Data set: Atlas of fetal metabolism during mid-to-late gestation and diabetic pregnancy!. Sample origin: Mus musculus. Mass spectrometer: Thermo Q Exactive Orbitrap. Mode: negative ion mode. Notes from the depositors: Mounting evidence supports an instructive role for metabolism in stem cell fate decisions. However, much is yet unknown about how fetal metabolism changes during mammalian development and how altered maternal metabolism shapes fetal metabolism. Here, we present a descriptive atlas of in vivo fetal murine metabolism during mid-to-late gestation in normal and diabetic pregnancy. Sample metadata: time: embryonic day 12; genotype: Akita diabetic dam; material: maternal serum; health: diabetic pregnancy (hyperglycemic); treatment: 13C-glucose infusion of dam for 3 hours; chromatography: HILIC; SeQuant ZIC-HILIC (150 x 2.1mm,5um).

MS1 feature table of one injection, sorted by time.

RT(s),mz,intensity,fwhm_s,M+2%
119,190.1433,2.7e7,11,-
119,129.0540,1.1e7,11,-
119,273.1268,8.5e6,8,-
119,407.2783,4.0e6,8,-
119,153.0176,1.7e6,17,-
119,172.1327,1.4e6,8,-
119,226.1435,1.1e6,11,-
119,271.1905,1.1e6,14,-
119,347.2212,1.0e6,14,-
119,300.1803,9.8e5,11,-
119,213.1593,9.2e5,11,-
119,141.0904,7.4e5,16,-
119,378.2398,7.3e5,14,-
119,171.1011,6.0e5,22,-
119,283.1905,5.3e5,11,-
122,199.1437,5.0e7,11,-
122,135.0434,2.0e7,23,-
122,115.0748,1.2e7,11,-
122,112.9839,6.4e6,17,-
122,254.1151,4.3e6,11,-
122,181.1331,2.8e6,11,-
122,172.0963,2.0e6,11,-
122,158.1169,1.6e6,9,-
122,193.0491,1.6e6,17,-
122,206.0807,1.3e6,9,-
122,299.1123,1.2e6,20,-
122,200.1277,9.2e5,28,-
122,204.0650,8.7e5,9,-
122,257.1746,6.5e5,14,-
122,283.1176,5.7e5,14,-
122,149.0590,5.1e5,9,-
128,103.0384,7.2e5,29,-
131,172.9898,1.4e7,26,4
133,148.9993,6.5e6,33,1
133,179.0099,9.9e5,33,-
133,665.2986,8.3e5,27,-
136,101.0592,2.5e6,45,-
136,115.0384,7.4e5,39,-
139,178.0494,1.3e6,48,-
139,190.0528,5.0e5,48,-
142,186.1120,1.9e6,57,-
148,121.0279,7.1e5,46,-
151,188.9848,3.2e6,24,4
157,125.0340,6.5e5,40,-
157,188.0702,5.4e5,40,-
160,117.0541,1.6e6,52,-
160,151.0496,5.2e5,37,-
166,87.0436,2.1e6,44,-
169,166.0528,2.7e6,28,-
169,124.9898,1.2e6,28,4
169,202.0495,9.8e5,38,-
179,103.0384,2.3e6,10,-
182,133.9901,1.1e6,35,4
185,217.0024,1.4e6,51,30
191,204.0652,2.8e6,41,-
191,166.0527,2.7e6,32,-
194,111.0184,6.0e5,48,-
198,261.0427,9.9e5,51,-
207,212.0010,5.2e6,22,4
207,87.0072,8.7e5,42,8
211,218.1020,6.1e5,64,-
211,73.0279,5.5e5,38,-
220,117.0177,5.9e5,48,3
224,103.0384,1.5e7,19,-
224,189.0025,7.3e5,42,3
230,89.0228,1.0e6,26,-
230,298.1047,6.1e5,58,-
233,166.0164,3.5e6,48,4
237,166.0527,2.8e6,32,-
237,181.0491,1.5e6,42,-
237,92.0327,9.6e5,13,-
240,164.0701,4.4e6,35,-
243,89.0228,3.9e7,13,14
243,183.0411,6.3e5,48,-
246,89.0003,6.4e5,9,8
249,92.0328,1.7e7,13,1
249,89.0315,8.8e5,26,-
252,89.0228,6.2e7,29,9
252,90.0262,8.6e6,32,3
252,166.0527,3.0e6,32,5
252,135.0646,2.4e6,35,-
255,187.0404,7.4e5,26,17
255,89.0013,6.0e5,13,9
255,91.0384,5.5e5,35,6
255,160.0598,4.9e5,45,-
259,92.0328,1.6e7,20,1
259,89.0323,8.2e5,29,-
259,89.0451,7.6e5,35,9
269,152.0006,1.5e6,16,4
269,89.0135,8.8e5,39,-
269,193.0702,8.6e5,26,-
269,116.0336,7.6e5,26,-
275,128.0337,1.8e6,38,-
275,103.0133,1.4e6,31,-
275,119.0333,6.0e5,47,-
278,130.0857,1.5e7,32,-
278,92.0329,8.0e6,19,-
284,146.9643,2.1e6,25,-
284,148.0421,1.3e6,9,-
288,155.0082,7.0e5,28,-
